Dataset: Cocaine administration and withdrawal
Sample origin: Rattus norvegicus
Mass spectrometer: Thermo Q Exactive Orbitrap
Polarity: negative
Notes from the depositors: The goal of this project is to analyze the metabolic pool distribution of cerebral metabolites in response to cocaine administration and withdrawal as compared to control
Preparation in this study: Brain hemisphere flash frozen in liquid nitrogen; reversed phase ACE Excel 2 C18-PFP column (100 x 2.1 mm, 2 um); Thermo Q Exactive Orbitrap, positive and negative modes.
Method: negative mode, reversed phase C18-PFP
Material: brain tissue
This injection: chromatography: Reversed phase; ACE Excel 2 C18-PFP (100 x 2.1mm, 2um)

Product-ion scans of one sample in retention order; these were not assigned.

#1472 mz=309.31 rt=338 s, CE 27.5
140.04 2
155.31 1
170.20 1
175.14 1
183.16 1
191.38 3
194.14 3
197.28 5
198.22 1
209.22 1
211.18 2
221.34 9
222.08 4
238.23 5
247.37 3
254.20 3
263.91 1
265.32 5
267.81 3
274.28 1
276.54 3
277.46 2
278.09 2
280.26 4
281.32 5
282.04 1
288.71 2
290.16 3
291.36 100
292.25 30
294.35 11
295.03 2
309.34 43

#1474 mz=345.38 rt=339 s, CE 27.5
313.35 100
314.26 13
331.28 3

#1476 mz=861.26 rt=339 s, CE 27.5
393.49 3
500.23 6
501.27 2
553.84 4
554.46 3
555.49 3
579.46 6
582.41 3
698.54 9
699.49 5
713.57 6
714.67 57
724.49 9
725.65 8
727.68 10
728.71 7
739.55 21
740.67 8
769.03 3
769.73 8
770.79 6
771.92 4
774.56 3
783.55 15
784.61 7
785.73 12
797.68 4
798.66 7
799.77 100
800.75 59
801.70 8
805.25 5
811.61 17
815.24 3
824.64 5
842.86 3

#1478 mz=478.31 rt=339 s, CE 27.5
214.07 1
281.20 100

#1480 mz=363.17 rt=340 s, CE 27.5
271.17 100
289.12 58

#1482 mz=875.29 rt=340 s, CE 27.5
728.70 11
739.63 1
741.73 100
742.68 53
743.66 21
754.62 1
812.64 2
813.66 2
825.68 2

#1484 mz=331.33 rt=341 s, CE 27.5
313.33 100
314.31 15
331.21 3

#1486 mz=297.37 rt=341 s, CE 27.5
140.82 8
142.00 2
169.54 5
171.00 3
183.01 15
184.06 1
187.16 6
189.10 3
205.29 1
211.30 1
214.19 5
223.01 1
224.03 1
242.14 3
253.26 18
255.02 1
263.32 2
265.02 10
268.27 4
277.74 2
279.33 100
280.35 30
281.03 32
281.95 10
292.07 3
294.25 5
297.15 28

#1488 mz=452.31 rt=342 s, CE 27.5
195.98 2
214.03 1
255.17 100
256.26 8

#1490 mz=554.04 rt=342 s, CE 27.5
311.36 2
336.34 2
337.34 1
339.50 3
352.42 1
407.24 100
433.31 5
463.25 2
464.29 2
491.15 1
492.35 2
504.29 7
505.53 1
520.50 2

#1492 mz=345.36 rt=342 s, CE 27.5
313.37 100
314.28 17
331.33 4

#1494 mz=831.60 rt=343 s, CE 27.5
241.09 19
253.12 1
255.21 44
256.30 8
259.05 3
277.30 16
278.26 2
281.26 1
297.06 16
315.08 2
391.20 59
392.27 12
409.33 4
413.22 10
414.34 1
474.43 1
551.47 2
553.25 100
554.41 21
571.37 23
572.33 6
575.19 23
576.30 4
593.27 2
669.58 2
699.64 89
700.59 8
741.63 76
742.66 7
769.42 1
770.57 1
799.28 1
807.35 1
813.27 1
